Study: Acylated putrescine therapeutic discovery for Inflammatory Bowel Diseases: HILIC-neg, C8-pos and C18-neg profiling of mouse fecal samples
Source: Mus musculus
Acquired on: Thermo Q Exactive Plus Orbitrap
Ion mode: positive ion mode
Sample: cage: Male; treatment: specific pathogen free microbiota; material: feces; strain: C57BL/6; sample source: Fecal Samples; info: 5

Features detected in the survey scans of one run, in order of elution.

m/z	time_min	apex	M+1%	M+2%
771.559	7.25	4.1e5	-	-
716.849	7.25	4.1e5	-	-
582.677	7.25	1.0e6	-	-
421.328	7.25	8.8e5	28	-
985.719	7.25	6.7e5	95	-
593.934	7.25	6.6e5	-	-
454.389	7.25	5.1e5	-	-
663.226	7.25	3.5e5	-	-
478.425	7.26	1.8e6	34	7
770.891	7.26	1.1e6	84	-
963.705	7.26	6.7e5	-	-
701.839	7.26	4.2e5	-	-
786.235	7.26	3.6e5	-	-
649.150	7.26	1.7e6	7	-
485.339	7.26	4.9e5	-	-
687.164	7.26	3.9e5	111	-
653.453	7.27	9.6e5	49	14
582.426	7.27	8.2e5	82	-
682.447	7.27	6.9e5	-	-
571.670	7.27	9.9e5	-	-
770.557	7.27	9.5e5	-	-
652.471	7.27	4.2e5	-	-
571.420	7.28	9.0e5	68	-
649.485	7.28	7.5e5	-	-
756.884	7.28	5.6e5	-	-
379.354	7.28	3.7e5	-	-
447.346	7.30	1.7e6	30	-
964.207	7.30	7.4e5	61	-
469.329	7.30	6.3e5	36	-
561.165	7.30	3.5e5	-	-
726.865	7.30	2.0e6	-	-
741.540	7.30	1.8e6	15	-
755.881	7.30	1.2e6	112	-
641.214	7.30	7.3e5	-	-
942.696	7.30	5.4e5	-	-
640.963	7.30	4.9e5	92	-
672.488	7.30	4.6e5	-	-
634.810	7.30	7.3e5	-	-
652.220	7.30	5.7e5	-	-
651.969	7.30	3.6e5	-	-
560.413	7.31	8.6e5	78	-
658.147	7.31	4.8e5	-	-
445.367	7.31	3.8e5	37	-
741.206	7.31	1.3e6	58	-
560.664	7.31	9.0e5	-	-
942.194	7.32	1.0e6	24	-
646.426	7.32	5.7e5	57	-
449.318	7.32	4.0e5	34	-
431.329	7.32	3.8e5	-	-
727.199	7.32	1.3e6	66	-
442.404	7.32	1.2e6	33	-
741.875	7.33	1.3e6	-	-
919.679	7.33	1.0e6	102	-
549.657	7.33	9.8e5	42	-
549.908	7.33	7.3e5	-	-
538.902	7.33	6.3e5	-	-
834.264	7.33	4.8e5	82	-
843.698	7.33	4.0e5	54	-
630.207	7.33	7.6e5	43	-
643.472	7.33	3.5e5	-	-
726.530	7.34	1.6e6	53	-
629.956	7.34	6.5e5	90	-
657.813	7.34	4.6e5	-	-
619.200	7.34	9.5e5	40	-
538.400	7.34	8.7e5	-	-
941.693	7.34	8.7e5	-	-
447.380	7.34	4.2e5	-	-
549.407	7.34	9.2e5	22	-
605.459	7.34	9.0e5	-	-
643.138	7.35	3.8e5	-	-
402.349	7.35	4.5e5	38	-
712.858	7.36	7.5e5	-	-
819.255	7.36	6.1e5	111	-
538.651	7.36	8.0e5	-	-
527.644	7.36	7.0e5	-	-
618.950	7.36	5.8e5	-	-
1058.766	7.36	3.7e5	117	-
711.855	7.37	1.8e6	116	-
712.524	7.37	1.5e6	-	-
804.579	7.37	7.0e5	-	-
527.394	7.37	6.6e5	-	-
698.183	7.38	8.0e5	-	-
1036.753	7.38	4.1e5	116	-
597.438	7.38	9.1e5	-	-
608.444	7.38	6.1e5	-	-
685.464	7.39	1.6e6	44	-
697.848	7.39	1.6e6	-	-
608.465	7.39	1.5e6	39	10
431.352	7.39	1.4e6	35	-
898.670	7.39	1.3e6	-	-
597.188	7.39	1.1e6	38	-
608.194	7.39	9.3e5	-	-
804.914	7.39	8.3e5	77	-
527.895	7.39	5.8e5	-	-
650.358	7.39	4.0e5	65	-
663.483	7.40	2.1e6	40	10
607.943	7.40	7.5e5	-	-
790.238	7.41	1.1e6	71	-
596.937	7.41	8.5e5	-	-
645.472	7.41	8.4e5	43	18
1014.740	7.41	5.3e5	-	-
608.696	7.41	4.1e5	-	-
691.835	7.41	4.2e5	-	-
668.498	7.42	2.0e6	-	-
683.173	7.42	1.8e6	-	-
586.181	7.42	1.2e6	-	-
789.904	7.42	1.0e6	-	-
369.351	7.42	7.5e5	28	-
761.556	7.42	7.2e5	-	-
669.166	7.42	3.5e5	-	-
585.930	7.42	1.1e6	78	-
706.511	7.42	4.1e5	-	-
666.480	7.42	3.9e5	-	-
655.469	7.42	3.5e5	-	-
775.897	7.43	1.0e6	-	-
516.387	7.43	4.4e5	82	-
668.832	7.43	9.2e5	-	-
574.923	7.44	9.6e5	-	-
683.507	7.44	8.4e5	-	-
1015.241	7.44	5.4e5	70	-
666.730	7.44	4.6e5	-	-
437.318	7.44	4.3e5	37	-
704.582	7.44	4.1e5	55	-
666.981	7.44	4.1e5	-	-
760.887	7.44	1.9e6	17	-
797.716	7.44	1.8e6	56	18
597.520	7.44	1.7e6	32	-
430.404	7.44	1.6e6	-	-
775.228	7.44	1.3e6	125	-
736.696	7.44	8.0e5	51	-
992.726	7.44	7.0e5	124	-
631.493	7.44	5.6e5	37	-
655.724	7.44	5.6e5	45	-
516.638	7.44	5.4e5	-	-
819.698	7.44	4.4e5	58	-
575.676	7.44	4.4e5	-	-
586.682	7.44	4.1e5	-	-
607.435	7.44	4.1e5	-	-
488.431	7.44	4.0e5	-	-
634.426	7.44	4.0e5	-	-
971.717	7.45	6.2e5	-	-
776.232	7.45	5.8e5	-	-
655.974	7.45	6.2e5	-	-
644.968	7.45	5.5e5	-	-
575.426	7.46	9.4e5	-	-
644.717	7.46	7.8e5	-	-
650.535	7.46	6.8e5	-	-
431.407	7.46	5.0e5	-	-
692.170	7.46	5.2e5	-	-
761.222	7.46	1.3e6	-	-
575.174	7.46	1.3e6	-	-
654.157	7.46	9.9e5	-	-
746.881	7.46	7.9e5	-	-
655.493	7.46	5.6e5	-	-
677.160	7.46	4.1e5	121	-
760.553	7.47	1.4e6	-	-
553.389	7.47	6.3e5	31	-
746.546	7.47	1.5e6	-	-
861.512	7.47	5.1e5	56	-
564.168	7.48	1.4e6	-	-
563.917	7.48	1.2e6	67	-
970.714	7.48	8.2e5	115	-
384.383	7.48	8.8e5	-	-
838.602	7.48	5.5e5	51	-
564.669	7.49	4.5e5	-	-
544.509	7.49	4.5e5	38	-
948.700	7.50	1.1e6	95	-
732.205	7.50	8.5e5	-	-
838.936	7.50	6.1e5	88	-
553.663	7.50	4.1e5	-	-
745.878	7.50	1.8e6	-	-
928.192	7.50	5.8e5	-	-
427.356	7.50	3.6e5	-	-
516.426	7.50	3.6e5	38	-
639.481	7.51	8.6e5	-	-
633.459	7.51	7.5e5	113	-
717.864	7.51	5.3e5	-	-
662.484	7.51	4.1e5	-	-
732.540	7.51	3.7e5	-	-
950.205	7.51	3.6e5	-	-
645.219	7.51	4.6e5	-	-
564.428	7.51	9.2e5	44	-
823.926	7.51	8.0e5	113	-
446.420	7.51	6.6e5	36	-
644.466	7.51	6.5e5	-	-
657.592	7.51	6.0e5	49	-
853.946	7.51	3.6e5	-	-
574.483	7.52	1.4e6	49	-
633.711	7.52	1.0e6	45	-
552.910	7.52	9.7e5	102	-
622.454	7.52	9.5e5	94	-
451.375	7.52	9.2e5	35	-
1066.275	7.52	5.4e5	35	-
402.394	7.52	1.7e6	29	-
407.349	7.52	1.6e6	-	-
553.161	7.52	1.3e6	-	-
611.447	7.52	1.2e6	29	-
622.704	7.52	1.1e6	44	-
410.386	7.52	1.1e6	-	-
702.855	7.52	1.1e6	-	-
442.404	7.52	9.4e5	-	-
594.509	7.52	8.6e5	46	-
949.704	7.52	7.8e5	-	-
615.498	7.52	7.1e5	40	-
458.435	7.52	5.8e5	-	-
748.696	7.52	5.7e5	58	-
429.394	7.52	5.5e5	-	-
810.254	7.52	5.0e5	-	-
427.378	7.52	4.9e5	-	-
569.385	7.52	4.6e5	29	-
449.318	7.52	3.7e5	-	-
611.698	7.53	1.3e6	43	-
809.586	7.53	1.0e6	-	-
444.420	7.53	1.9e6	36	-
824.930	7.53	4.6e5	-	-
798.548	7.54	6.6e5	43	-
542.656	7.54	4.1e5	-	-
541.904	7.54	1.0e6	86	-
611.949	7.54	9.7e5	-	-
809.920	7.54	7.9e5	-	-
821.716	7.54	5.8e5	69	-
1065.774	7.54	4.7e5	67	-
681.241	7.54	4.5e5	-	-
591.417	7.55	1.8e6	47	-
449.375	7.55	1.4e6	32	-
542.155	7.55	1.4e6	-	-
468.404	7.55	1.1e6	33	-
717.530	7.55	9.6e5	-	-
530.897	7.55	9.3e5	-	-
625.140	7.55	4.9e5	-	-
600.942	7.55	1.0e6	52	-
531.148	7.55	9.4e5	36	-
809.251	7.55	8.9e5	-	-
1043.761	7.55	6.7e5	-	-
654.457	7.55	6.2e5	-	-
795.579	7.55	5.9e5	-	-
636.459	7.55	3.5e5	-	-
567.420	7.55	1.8e6	-	-
586.461	7.56	4.2e5	39	-
1022.249	7.56	7.0e5	-	-
600.691	7.57	1.3e6	60	-
653.454	7.57	1.2e6	-	-
794.576	7.57	1.1e6	-	-
795.245	7.57	9.5e5	-	-
681.492	7.57	4.1e5	-	-
725.858	7.57	3.6e5	-	-
589.434	7.57	1.2e6	20	-
435.344	7.57	1.2e6	31	-
519.891	7.57	6.8e5	-	-
1044.262	7.57	5.9e5	76	-
703.189	7.58	4.5e5	-	-
779.900	7.58	1.4e6	125	-
896.630	7.58	6.9e5	46	-
520.142	7.58	6.9e5	-	-
590.186	7.58	6.1e5	-	-
631.490	7.59	1.5e6	42	-
794.910	7.59	1.4e6	-	-
508.884	7.59	3.5e5	-	-
626.535	7.59	1.0e6	41	-
1021.747	7.59	6.8e5	-	-
589.685	7.59	1.4e6	-	-
669.984	7.59	4.0e5	128	-
659.228	7.60	7.9e5	45	-
659.477	7.60	5.7e5	-	-
670.234	7.60	5.0e5	-	-
711.517	7.60	3.7e5	-	-
589.936	7.60	1.1e6	-	-
780.903	7.60	6.0e5	-	-
520.392	7.60	5.0e5	-	-
1022.751	7.60	4.8e5	-	-
696.507	7.60	4.4e5	-	-
578.678	7.62	1.6e6	-	-
578.427	7.62	1.2e6	83	-
999.734	7.62	7.0e5	-	-
765.225	7.63	1.7e6	132	-
977.721	7.63	9.8e5	109	-
647.970	7.63	7.0e5	97	-
858.284	7.63	6.5e5	-	-
544.508	7.63	2.1e6	39	10
648.221	7.63	9.1e5	-	-
1000.236	7.63	8.1e5	63	-
658.977	7.63	5.3e5	-	-
673.838	7.64	4.1e5	-	-
637.215	7.64	1.2e6	47	-
658.828	7.64	1.1e6	-	-
636.964	7.64	9.3e5	27	-
843.608	7.64	7.1e5	-	-
412.414	7.64	4.7e5	37	-
858.618	7.64	4.1e5	-	-
487.378	7.64	3.6e5	-	-
567.672	7.65	1.4e6	-	-
567.922	7.65	1.2e6	-	-
579.180	7.65	6.3e5	-	-
857.949	7.65	4.9e5	-	-
648.723	7.65	4.7e5	-	-
379.288	7.65	4.3e5	-	-
751.887	7.65	3.8e5	-	-
611.535	7.65	2.0e6	39	8
383.367	7.65	1.0e6	28	-
447.275	7.65	5.5e5	-	-
395.367	7.65	4.7e5	-	-
659.163	7.65	4.3e5	-	-
449.375	7.66	9.4e5	39	-
461.360	7.66	8.8e5	31	-
844.277	7.66	5.1e5	-	-
591.498	7.66	3.7e5	-	-
556.665	7.66	1.5e6	-	-
751.553	7.66	1.1e6	-	-
737.212	7.66	3.9e5	-	-
740.520	7.67	2.1e6	45	13
978.724	7.67	6.5e5	-	-
492.441	7.67	5.4e5	33	-
640.587	7.67	4.9e5	46	-
829.267	7.67	8.1e5	-	-
762.503	7.67	3.6e5	46	-
956.210	7.67	2.1e6	-	-
828.598	7.67	8.4e5	-	-
1095.296	7.67	4.9e5	-	-
418.425	7.68	2.1e6	-	-
410.347	7.68	1.6e6	-	-
626.208	7.68	1.4e6	-	-
722.202	7.68	1.2e6	-	-
736.877	7.68	1.1e6	-	-
637.465	7.68	1.1e6	-	-
497.396	7.68	7.7e5	-	-
568.173	7.68	6.4e5	-	-
557.167	7.68	5.6e5	-	-
625.957	7.68	9.2e5	-	-
615.703	7.68	5.1e5	-	-
828.933	7.69	1.2e6	-	-
722.537	7.69	5.3e5	-	-
955.708	7.69	2.1e6	70	11
401.399	7.69	1.9e6	29	-
556.414	7.69	1.2e6	87	-
843.942	7.69	6.9e5	-	-
626.710	7.69	6.6e5	-	-
419.428	7.69	5.8e5	-	-
829.601	7.69	5.1e5	-	-
368.388	7.70	1.7e6	18	-
814.257	7.70	1.6e6	18	-
404.388	7.70	1.3e6	32	-
431.352	7.70	1.1e6	-	-
957.213	7.70	7.2e5	-	-
821.714	7.70	6.4e5	-	-
843.274	7.70	6.2e5	-	-
1050.768	7.70	5.6e5	-	-
1072.781	7.70	5.5e5	116	-
438.346	7.70	5.3e5	-	-
1094.795	7.70	5.0e5	-	-
572.524	7.70	4.5e5	-	-
556.530	7.70	3.6e5	-	-
471.431	7.70	9.5e5	33	-
644.489	7.70	5.8e5	-	-
615.954	7.70	5.0e5	-	-
545.408	7.71	1.3e6	69	-
684.995	7.71	5.9e5	-	-
397.346	7.71	5.5e5	-	-
615.202	7.71	1.6e6	-	-
545.659	7.71	1.4e6	46	-
707.861	7.71	5.8e5	-	-
432.355	7.71	4.0e5	-	-
600.495	7.71	5.0e5	-	-
570.573	7.71	4.9e5	-	-
445.423	7.72	2.1e6	17	-
750.711	7.72	1.6e6	54	18
799.248	7.72	1.5e6	67	-
799.916	7.72	1.4e6	-	-
614.951	7.72	1.4e6	97	-
451.333	7.72	1.3e6	31	-
814.592	7.72	1.1e6	-	-
626.458	7.72	9.9e5	-	-
813.923	7.72	9.7e5	58	-
534.401	7.72	9.3e5	94	-
447.383	7.72	8.5e5	-	-
443.409	7.72	8.3e5	-	-
673.989	7.72	6.2e5	-	-
1029.759	7.72	6.0e5	-	-
648.442	7.72	5.8e5	-	-
425.398	7.72	5.1e5	-	-
696.665	7.72	3.9e5	49	-
822.717	7.72	3.7e5	-	-
701.181	7.72	3.7e5	-	-
707.527	7.72	1.3e6	-	-
578.514	7.72	1.0e6	-	-
465.391	7.72	1.0e6	37	-
684.745	7.72	5.4e5	60	-
604.446	7.73	1.6e6	-	-
693.186	7.73	5.2e5	-	-
604.195	7.73	1.8e6	11	-
695.751	7.73	4.2e5	-	-
892.307	7.73	3.9e5	-	-
1030.260	7.73	3.8e5	-	-
534.652	7.74	1.4e6	34	-
673.738	7.74	7.8e5	-	-
1051.270	7.74	7.4e5	76	-
604.947	7.74	4.4e5	-	-
785.910	7.74	4.4e5	-	-
877.966	7.74	4.1e5	-	-
714.551	7.74	4.0e5	-	-
772.693	7.74	3.5e5	-	-
